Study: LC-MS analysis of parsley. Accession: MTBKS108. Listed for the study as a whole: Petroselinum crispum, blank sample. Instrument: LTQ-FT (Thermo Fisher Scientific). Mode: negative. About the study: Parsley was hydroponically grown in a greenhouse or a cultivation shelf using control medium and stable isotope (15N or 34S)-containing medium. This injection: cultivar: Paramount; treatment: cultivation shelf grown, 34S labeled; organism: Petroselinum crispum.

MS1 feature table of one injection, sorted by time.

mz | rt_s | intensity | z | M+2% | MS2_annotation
277.0329 | 722 | 1.4e5 | 1 | - |
326.1089 | 724 | 1.1e6 | 1 | 2 |
650.2142 | 724 | 1.4e5 | - | - |
225.0617 | 728 | 2.4e5 | 1 | - |
328.1245 | 729 | 9.3e5 | 1 | 2 |
488.1618 | 729 | 1.9e5 | 1 | - |
279.0485 | 731 | 2.4e5 | 1 | - |
225.0610 | 731 | 1.7e5 | 1 | - |
181.0716 | 734 | 2.4e5 | 1 | - |
227.0771 | 736 | 4.7e5 | 1 | 2 |
181.0712 | 739 | 2.2e5 | 1 | - |
227.0773 | 741 | 4.0e5 | 1 | 2 |
490.1774 | 741 | 2.1e5 | 1 | - |
441.1010 | 741 | 1.7e5 | 1 | - |
389.1297 | 743 | 7.8e5 | 1 | 2 |
347.1193 | 744 | 6.5e5 | 1 | - |
343.1243 | 744 | 1.6e5 | 1 | - |
650.2143 | 746 | 3.1e5 | 1 | 6 |
387.1141 | 746 | 2.3e5 | 1 | - |
893.2989 | 746 | 1.5e5 | 1 | - |
551.1829 | 746 | 1.3e5 | 1 | - |
549.1667 | 748 | 2.5e6 | 1 | 3 |
601.1384 | 748 | 4.3e5 | 1 | - |
1053.3374 | 748 | 3.6e5 | 1 | 17 |
503.1617 | 748 | 3.0e5 | 1 | - |
345.1037 | 748 | 2.8e5 | 1 | - |
711.2196 | 750 | 3.8e5 | 1 | 7 |
539.1382 | 750 | 3.0e5 | 1 | 33 |
1105.3081 | 750 | 2.0e5 | 1 | 16 |
375.1142 | 750 | 2.0e5 | 1 | - |
669.2088 | 751 | 1.2e6 | 1 | 4 |
1070.3279 | 751 | 2.9e5 | 1 | 12 |
741.2299 | 751 | 1.8e5 | 1 | 16 |
566.1566 | 753 | 2.7e6 | 1 | 3 |
509.1722 | 753 | 2.7e5 | 1 | 3 |
639.1988 | 753 | 1.8e5 | 1 | - |
406.1201 | 757 | 3.0e5 | 1 | - |
667.1086 | 757 | 2.3e5 | 1 | 7 |
479.1617 | 758 | 1.6e5 | 1 | - |
376.1095 | 760 | 2.7e5 | 1 | - |
1250.4202 | 765 | 1.3e5 | 1 | 23 |
374.0939 | 767 | 2.5e5 | 1 | - |
505.0563 | 768 | 1.8e5 | 1 | 5 |
507.1567 | 770 | 6.7e5 | 1 | 3 |
908.2743 | 770 | 2.2e5 | 1 | - |
781.2014 | 770 | 2.0e5 | 1 | - |
746.2193 | 772 | 2.8e6 | 1 | 5 |
891.2838 | 772 | 3.2e5 | 1 | 10 |
1088.3391 | 772 | 2.0e5 | 1 | 14 |
477.1461 | 774 | 1.1e6 | 1 | 3 |
404.1041 | 778 | 9.5e6 | 1 | 2 |
732.2380 | 779 | 1.4e5 | - | - |
341.1088 | 781 | 1.6e6 | 1 | 2 |
683.2251 | 781 | 1.5e6 | 1 | 6 |
1025.3427 | 781 | 3.7e5 | 1 | 15 |
729.2294 | 783 | 1.4e7 | 1 | 5 |
387.1139 | 783 | 8.1e6 | 1 | 1 |
549.1673 | 787 | 1.4e6 | 1 | 3 |
1071.3489 | 787 | 4.1e5 | 1 | 16 |
891.2843 | 793 | 1.7e5 | 1 | 11 |
533.1716 | 797 | 2.2e7 | 1 | 2 |
875.2881 | 797 | 1.5e6 | 1 | 7 |
551.1833 | 797 | 2.7e5 | 1 | - |
695.2250 | 803 | 1.3e6 | 1 | 5 |
1037.3431 | 803 | 2.4e5 | 1 | 15 |
383.1190 | 807 | 2.2e7 | 1 | 1 |
191.0560 | 807 | 1.1e6 | 1 | 2 |
763.1914 | 807 | 3.5e5 | 1 | 7 |
191.0555 | 809 | 1.0e6 | 1 | - |
665.2150 | 809 | 1.3e5 | 1 | - |
421.0754 | 811 | 2.5e5 | 1 | - |
1105.3093 | 811 | 1.6e5 | 1 | 18 |
191.0562 | 814 | 7.6e5 | - | - |
371.1195 | 816 | 3.9e5 | 1 | 2 |
521.1722 | 817 | 1.1e6 | 1 | 3 |
415.1092 | 821 | 5.2e5 | 1 | 2 |
447.1357 | 821 | 1.6e5 | 1 | - |
387.1143 | 823 | 4.3e5 | 1 | - |
781.2019 | 823 | 1.6e5 | 1 | - |
439.0858 | 825 | 1.3e5 | 1 | - |
551.1822 | 827 | 4.4e6 | 1 | 3 |
401.1299 | 827 | 5.9e5 | 1 | - |
799.2128 | 827 | 3.1e5 | - | - |
609.1885 | 827 | 1.7e5 | 1 | - |
433.1199 | 827 | 1.4e5 | - | - |
419.1403 | 828 | 2.1e6 | - | - |
209.0666 | 828 | 7.8e5 | - | - |
713.2352 | 828 | 7.3e5 | - | - |
401.0936 | 828 | 6.6e5 | - | - |
457.0965 | 828 | 2.2e5 | - | - |
637.1831 | 830 | 1.8e5 | - | - |
475.1303 | 830 | 1.7e5 | - | - |
386.1017 | 830 | 1.6e5 | - | - |
679.1932 | 832 | 4.7e5 | - | - |
605.1933 | 832 | 3.6e5 | 1 | - |
603.1775 | 832 | 1.3e5 | 1 | - |
351.0566 | 834 | 9.9e5 | 1 | - |
619.1720 | 834 | 6.6e5 | 1 | 6 |
309.0460 | 834 | 5.0e5 | 1 | - |
337.0774 | 834 | 3.7e5 | 1 | - |
441.0883 | 834 | 3.3e5 | 1 | - |
819.2032 | 834 | 2.5e5 | 1 | - |
795.2038 | 834 | 2.4e5 | 1 | 9 |
522.0876 | 834 | 2.2e5 | - | - |
781.2242 | 834 | 2.1e5 | 1 | 9 |
175.0243 | 834 | 2.0e5 | - | - |
643.1720 | 834 | 1.7e5 | 1 | - |
838.1322 | 834 | 1.6e5 | 1 | - |
513.1091 | 834 | 1.3e5 | - | - |
484.1041 | 835 | 4.6e5 | 1 | - |
617.1513 | 835 | 3.6e5 | 1 | - |
471.1352 | 835 | 3.3e5 | 1 | - |
308.0720 | 835 | 2.7e5 | 1 | - |
615.1357 | 835 | 2.0e5 | 1 | - |
559.1511 | 839 | 5.6e5 | 1 | - |
517.1406 | 840 | 2.7e5 | - | - |
379.0516 | 857 | 2.3e5 | 1 | 2 |
407.0463 | 859 | 9.2e5 | 1 | 2 |
445.0023 | 859 | 3.0e5 | 1 | 6 |
545.1352 | 862 | 1.1e6 | 1 | 3 |
203.0197 | 862 | 2.2e5 | 1 | 2 |
787.1178 | 862 | 1.6e5 | 1 | 5 |
203.0191 | 864 | 2.2e5 | 1 | 2 |
475.1299 | 877 | 5.0e5 | 1 | 2 |
650.9847 | 892 | 1.7e5 | 1 | 4 |
763.1176 | 892 | 1.3e5 | 1 | 5 |
191.0191 | 899 | 1.8e5 | 1 | 2 |
421.0022 | 902 | 4.2e5 | 1 | - |
533.1354 | 902 | 2.8e5 | - | - |
191.0197 | 904 | 1.7e5 | 1 | 3 |
253.0927 | 930 | 5.3e5 | 1 | - |
253.0927 | 943 | 3.7e5 | - | - |
475.1299 | 953 | 2.5e5 | - | - |
387.1140 | 1117 | 1.6e5 | 1 | 2 |
617.1512 | 1205 | 4.3e5 | - | - |
308.0720 | 1205 | 4.0e5 | 1 | - |
619.1722 | 1205 | 1.7e5 | 1 | - |
655.1348 | 1205 | 1.3e5 | 1 | - |
500.0988 | 1207 | 5.4e5 | 1 | - |
512.0990 | 1207 | 1.4e5 | 1 | - |
191.0198 | 1209 | 1.5e5 | 1 | - |
191.0191 | 1209 | 1.4e5 | 1 | - |
615.1357 | 1243 | 2.3e5 | 1 | 2 |
723.2557 | 1258 | 2.6e5 | 1 | 6 |
383.1192 | 1260 | 3.2e5 | 1 | 2 |
253.0926 | 1269 | 1.5e6 | 1 | 1 |
386.1383 | 1271 | 1.9e5 | - | - |
339.1295 | 1274 | 4.0e5 | - | - |
385.1346 | 1278 | 1.6e6 | - | - |
253.0927 | 1281 | 8.3e5 | - | - |
253.0929 | 1312 | 1.6e5 | - | - |
457.1558 | 1364 | 1.9e5 | 1 | 2 |
415.1453 | 1384 | 1.6e5 | 1 | 2 |
297.1189 | 1391 | 1.4e5 | 1 | 2 |
415.1451 | 1420 | 6.0e5 | 1 | 1 |
487.1664 | 1423 | 3.2e5 | 1 | 2 |
647.2033 | 1483 | 1.7e5 | 1 | 4 |
540.1040 | 1485 | 1.8e5 | 1 | - |
727.2293 | 1490 | 2.4e5 | 1 | 8 |
385.1346 | 1492 | 7.4e6 | 1 | 1 |
339.1293 | 1494 | 1.8e6 | 1 | 1 |
455.1404 | 1494 | 7.0e5 | 1 | 2 |
725.2716 | 1494 | 2.0e5 | 1 | 8 |
473.1511 | 1494 | 1.4e5 | 1 | - |
661.1829 | 1498 | 2.7e5 | 1 | 5 |
397.1347 | 1523 | 3.1e5 | 1 | 2 |
295.1032 | 1535 | 1.7e5 | 1 | - |
540.1037 | 1566 | 2.5e5 | 1 | 1 |
397.1347 | 1575 | 3.8e5 | 1 | 1 |
267.1082 | 1602 | 9.0e5 | 1 | 1 |
455.1401 | 1634 | 5.3e5 | 1 | 2 |
411.1505 | 1634 | 1.4e5 | 1 | 2 |
425.0559 | 1665 | 1.9e5 | 1 | - |
647.2398 | 1667 | 7.1e5 | 1 | 4 |
809.2923 | 1667 | 5.9e5 | 1 | 8 |
455.1405 | 1669 | 2.1e5 | 1 | 3 |
353.1449 | 1685 | 2.0e6 | 1 | 1 |
471.1717 | 1685 | 7.9e5 | 1 | 2 |
487.1668 | 1685 | 1.4e5 | 1 | 3 |
399.1502 | 1687 | 8.4e6 | 1 | 1 |
425.0561 | 1710 | 1.6e5 | 1 | 2 |
593.1727 | 1715 | 3.9e5 | 1 | 4 |
609.2044 | 1715 | 1.8e5 | 1 | 4 |
653.2300 | 1717 | 5.3e5 | 1 | - |
249.0980 | 1717 | 5.2e5 | 1 | 1 |
657.2623 | 1717 | 2.3e5 | 1 | 8 |
727.2313 | 1717 | 2.1e5 | 1 | 6 |
587.1822 | 1720 | 1.2e7 | 1 | 5 |
293.0878 | 1720 | 4.0e5 | - | - |
295.1037 | 1720 | 1.3e5 | 1 | - |
625.1399 | 1720 | 1.3e5 | 1 | 5 |
249.0980 | 1724 | 4.4e5 | - | - |
249.0980 | 1741 | 2.7e5 | 1 | - |
593.1725 | 1743 | 3.1e5 | 1 | 4 |
609.2038 | 1743 | 2.7e5 | 1 | 3 |
587.1825 | 1746 | 5.5e6 | 1 | 4 |
249.0981 | 1746 | 3.1e5 | 1 | - |
293.0878 | 1746 | 2.3e5 | - | - |
647.2399 | 1748 | 1.2e6 | 1 | 5 |
653.2295 | 1748 | 7.0e5 | 1 | 4 |
727.2305 | 1748 | 2.7e5 | 1 | 6 |
405.1403 | 1748 | 1.6e5 | 1 | - |
399.1508 | 1750 | 2.6e5 | 1 | - |
657.2603 | 1753 | 6.5e5 | 1 | 4 |
513.1823 | 1759 | 1.4e5 | 1 | - |
409.1710 | 1772 | 1.6e6 | 1 | 1 |
673.2919 | 1772 | 3.0e5 | 1 | 5 |
773.3442 | 1772 | 1.8e5 | 1 | 7 |
582.2766 | 1775 | 1.4e5 | 1 | 4 |
477.1245 | 1786 | 5.6e5 | 1 | 2 |
431.1192 | 1786 | 4.9e5 | 1 | 1 |
863.2456 | 1786 | 1.6e5 | 1 | 11 |
741.2451 | 1788 | 1.4e5 | 1 | 7 |
541.2136 | 1792 | 1.4e5 | 1 | 3 |
309.1189 | 1792 | 1.3e5 | - | - |
477.1245 | 1807 | 5.4e5 | 1 | 2 |
431.1191 | 1807 | 5.3e5 | 1 | 1 |
863.2456 | 1807 | 1.7e5 | 1 | 10 |
433.0984 | 1819 | 3.2e5 | 1 | 2 |
475.1452 | 1823 | 5.1e5 | 1 | 1 |
409.1713 | 1827 | 2.1e5 | 1 | 2 |
411.1502 | 1838 | 3.5e6 | - | - |
823.3067 | 1838 | 2.3e6 | 1 | 6 |
843.2766 | 1838 | 1.3e5 | 1 | 7 |
887.3026 | 1842 | 2.5e5 | 1 | 10 |
475.1455 | 1844 | 3.0e5 | 1 | 2 |
341.1451 | 1848 | 3.2e5 | 1 | 1 |
433.0987 | 1848 | 2.3e5 | 1 | 2 |
413.1663 | 1848 | 1.4e5 | 1 | - |
411.1502 | 1856 | 3.6e6 | 1 | 1 |
823.3068 | 1856 | 2.2e6 | 1 | 7 |
839.3393 | 1858 | 1.7e5 | 1 | 10 |
473.1874 | 1863 | 2.1e5 | 1 | - |
483.1353 | 1872 | 1.6e5 | 1 | 3 |
447.1141 | 1874 | 1.4e5 | 1 | - |
391.1604 | 1917 | 1.3e6 | 1 | 1 |
705.2607 | 1924 | 1.3e5 | 1 | 6 |
423.1505 | 1957 | 3.5e5 | 1 | - |
731.2616 | 1959 | 3.1e5 | 1 | 5 |
615.2135 | 1964 | 5.1e6 | 1 | 5 |
675.2715 | 1964 | 4.6e5 | 1 | 4 |
263.1136 | 1964 | 3.5e5 | 1 | 1 |
307.1034 | 1964 | 2.5e5 | - | - |
784.1502 | 1969 | 1.4e5 | 1 | 6 |
525.2193 | 1969 | 1.3e5 | 1 | 3 |
645.2611 | 1979 | 2.6e5 | 1 | 4 |
739.2657 | 1982 | 1.5e6 | 1 | 5 |
431.1555 | 1995 | 7.8e5 | 1 | 1 |
477.1610 | 1997 | 7.2e5 | 1 | 2 |
449.1663 | 2019 | 2.8e5 | 1 | 2 |
527.2342 | 2023 | 6.9e5 | 1 | 2 |
445.1347 | 2031 | 1.8e6 | 1 | 1 |
1057.3061 | 2033 | 2.2e5 | 1 | 17 |
611.1609 | 2038 | 1.8e6 | 1 | 4 |
653.2296 | 2042 | 3.5e5 | 1 | 5 |
519.1358 | 2042 | 1.4e5 | 1 | - |
503.1408 | 2046 | 2.7e5 | 1 | - |
903.2776 | 2047 | 2.9e5 | 1 | - |
891.2768 | 2049 | 6.5e5 | 1 | 11 |
881.3289 | 2049 | 1.5e5 | 1 | 11 |
813.3013 | 2051 | 4.0e6 | 1 | 7 |
803.3555 | 2055 | 2.1e5 | 1 | 11 |
413.1659 | 2057 | 7.6e6 | 1 | 1 |
367.1606 | 2057 | 2.0e6 | 1 | 1 |
817.3337 | 2057 | 2.6e5 | 1 | 9 |
781.3345 | 2057 | 2.0e5 | 1 | 7 |
887.3030 | 2059 | 1.3e5 | 1 | 12 |
675.2713 | 2063 | 2.8e5 | 1 | 8 |
667.2450 | 2069 | 2.1e5 | 1 | 6 |
539.2345 | 2073 | 1.5e5 | 1 | 2 |
299.0771 | 2077 | 3.3e5 | 1 | 1 |
599.1617 | 2077 | 2.2e5 | 1 | 5 |
323.1345 | 2085 | 7.4e5 | - | - |
417.1033 | 2089 | 2.1e6 | 1 | 1 |
741.2452 | 2089 | 2.8e5 | 1 | 7 |
835.2146 | 2089 | 2.2e5 | 1 | 10 |
647.2762 | 2092 | 5.1e5 | 1 | 5 |
623.2188 | 2092 | 4.8e5 | 1 | 4 |
711.3443 | 2094 | 1.5e5 | 1 | 7 |
433.2077 | 2096 | 6.3e5 | 1 | 1 |
687.2863 | 2096 | 1.3e5 | 1 | - |
609.1460 | 2103 | 1.7e5 | 1 | 4 |
433.1350 | 2116 | 1.8e5 | 1 | - |
595.1664 | 2123 | 3.0e5 | 1 | 4 |
293.1240 | 2130 | 2.0e5 | 1 | - |
425.1659 | 2132 | 1.3e6 | 1 | 1 |
673.2918 | 2132 | 4.1e5 | 1 | 5 |
379.1608 | 2134 | 3.3e5 | 1 | 1 |
455.1768 | 2134 | 2.2e5 | 1 | - |
863.3764 | 2136 | 1.5e5 | 1 | 9 |
457.1352 | 2152 | 2.6e5 | 1 | - |
371.0983 | 2154 | 5.8e5 | - | - |
325.0927 | 2156 | 1.1e6 | - | - |
785.2877 | 2160 | 2.0e5 | 1 | 8 |
751.2671 | 2162 | 1.9e5 | 1 | 9 |
505.1929 | 2162 | 1.7e5 | 1 | - |
507.2085 | 2166 | 1.7e5 | - | - |
651.1921 | 2168 | 4.2e6 | 1 | 5 |
647.2191 | 2168 | 3.0e5 | 1 | 7 |
977.2944 | 2168 | 2.6e5 | 1 | 14 |
705.2613 | 2168 | 2.5e5 | 1 | 7 |
809.3076 | 2171 | 1.4e6 | 1 | 8 |
609.1463 | 2171 | 3.1e5 | 1 | 6 |
935.2469 | 2171 | 1.9e5 | 1 | 12 |
619.2246 | 2171 | 1.3e5 | 1 | 5 |
497.1511 | 2173 | 5.4e5 | 1 | 2 |
713.2297 | 2173 | 3.1e5 | 1 | 7 |
483.2078 | 2175 | 2.3e6 | 1 | 2 |
967.4245 | 2175 | 3.9e5 | 1 | 15 |
871.3449 | 2175 | 2.8e5 | 1 | 10 |
981.3680 | 2175 | 1.7e5 | 1 | - |
815.2037 | 2185 | 1.7e5 | 1 | 9 |
497.1874 | 2189 | 3.7e5 | 1 | 2 |
485.1776 | 2191 | 3.5e5 | 1 | 2 |
531.1831 | 2191 | 1.5e5 | 1 | 5 |
373.1503 | 2196 | 2.6e5 | 1 | - |
685.1609 | 2198 | 1.2e6 | 1 | 5 |
639.1561 | 2198 | 6.3e5 | 1 | 4 |
993.2524 | 2200 | 2.2e5 | 1 | 16 |
531.1719 | 2210 | 1.5e5 | 1 | - |
577.1776 | 2210 | 1.3e5 | 1 | - |
593.1500 | 2212 | 3.4e6 | 1 | 3 |
947.2464 | 2214 | 1.7e5 | 1 | 17 |
785.1922 | 2220 | 7.6e5 | 1 | 8 |
471.1507 | 2220 | 1.9e5 | 1 | - |
353.0876 | 2222 | 4.2e5 | 1 | - |
707.1827 | 2222 | 2.8e5 | 1 | 8 |
815.2972 | 2222 | 2.3e5 | 1 | 8 |
507.2081 | 2223 | 7.8e5 | 1 | 2 |
755.2397 | 2227 | 5.2e5 | 1 | 9 |
837.3397 | 2233 | 2.2e5 | 1 | 10 |
447.1502 | 2237 | 5.7e6 | 1 | 1 |
401.1449 | 2237 | 2.0e6 | 1 | 1 | C20H22FN4O2S-
849.3033 | 2237 | 2.7e5 | 1 | 12 |
765.2443 | 2237 | 1.5e5 | 1 | 12 |
877.2976 | 2237 | 1.4e5 | 1 | 18 |
565.2499 | 2241 | 7.2e5 | 1 | 3 |
727.2445 | 2243 | 7.5e5 | 1 | 7 |
475.1457 | 2250 | 1.5e5 | 1 | - |
509.2238 | 2256 | 5.7e5 | 1 | 2 |
563.2343 | 2258 | 7.2e5 | 1 | - |
459.1507 | 2258 | 1.7e5 | 1 | - |
517.2292 | 2258 | 1.4e5 | 1 | - |
843.3295 | 2260 | 1.4e5 | 1 | 10 |
695.1448 | 2262 | 2.2e6 | 1 | 5 |
651.1565 | 2262 | 1.5e5 | 1 | 6 |
1135.3754 | 2262 | 1.3e5 | 1 | 20 |
485.2239 | 2264 | 7.1e5 | 1 | 2 |
765.3185 | 2264 | 2.6e5 | 1 | 8 |
439.2184 | 2264 | 1.6e5 | 1 | - |
1021.2476 | 2265 | 1.7e5 | 1 | 18 |
439.1821 | 2267 | 2.4e5 | 1 | - |
651.1928 | 2269 | 2.4e5 | 1 | 5 |
829.2196 | 2269 | 2.4e5 | 1 | 11 |
437.1664 | 2269 | 2.0e5 | 1 | - |
325.0928 | 2270 | 4.4e5 | 1 | 2 |
725.1556 | 2290 | 8.5e6 | 1 | 6 |
583.2031 | 2290 | 5.5e5 | 1 | 4 |
519.1145 | 2290 | 1.8e5 | 1 | - |
511.2396 | 2290 | 1.5e5 | 1 | - |
1451.3234 | 2290 | 1.4e5 | 1 | 32 |
433.2079 | 2291 | 6.1e5 | 1 | 1 |
681.1672 | 2291 | 3.3e5 | 1 | 5 |
1165.3853 | 2293 | 1.9e5 | 1 | 25 |
769.1980 | 2295 | 1.3e5 | 1 | - |
485.2237 | 2297 | 1.3e6 | 1 | 2 |
439.2184 | 2299 | 2.6e5 | 1 | - |
663.2704 | 2301 | 2.2e5 | 1 | 5 |
767.3338 | 2301 | 1.9e5 | 1 | 8 |
509.2239 | 2302 | 2.7e5 | 1 | 3 |
433.2079 | 2309 | 2.0e5 | - | - |
327.1085 | 2311 | 2.6e5 | 1 | - |
377.1815 | 2314 | 5.5e5 | 1 | 1 |
799.2079 | 2316 | 1.4e6 | 1 | 8 |
1023.2615 | 2316 | 1.6e5 | 1 | 15 |
457.1925 | 2322 | 3.5e5 | 1 | - |
499.2033 | 2323 | 1.5e5 | 1 | - |
769.1984 | 2331 | 2.4e5 | 1 | 11 |
431.1918 | 2333 | 2.3e6 | 1 | 1 |
427.1818 | 2333 | 9.5e5 | 1 | 2 |
381.1766 | 2333 | 3.3e5 | 1 | - |
883.4173 | 2333 | 2.7e5 | 1 | 11 |
531.1354 | 2333 | 2.5e5 | 1 | - |
879.4077 | 2333 | 1.6e5 | 1 | 9 |
507.2082 | 2335 | 6.4e5 | 1 | - |
1081.3419 | 2335 | 2.2e5 | 1 | 18 |
1077.3321 | 2335 | 1.3e5 | 1 | 17 |
695.1457 | 2340 | 5.1e5 | 1 | 5 |
651.1564 | 2340 | 1.9e5 | 1 | 6 |
629.2447 | 2344 | 3.9e5 | 1 | 4 |
497.2237 | 2349 | 6.0e5 | - | - |
498.1617 | 2354 | 2.0e5 | 1 | - |
725.1560 | 2356 | 3.6e5 | 1 | - |
433.2078 | 2368 | 4.0e5 | 1 | - |
505.1927 | 2375 | 1.9e5 | 1 | - |
509.2234 | 2379 | 1.7e6 | 1 | 2 |
427.1818 | 2379 | 5.9e5 | 1 | 1 |
381.1765 | 2379 | 2.1e5 | 1 | - |
629.2449 | 2379 | 1.4e5 | 1 | 5 |
725.1564 | 2380 | 2.7e5 | 1 | 7 |
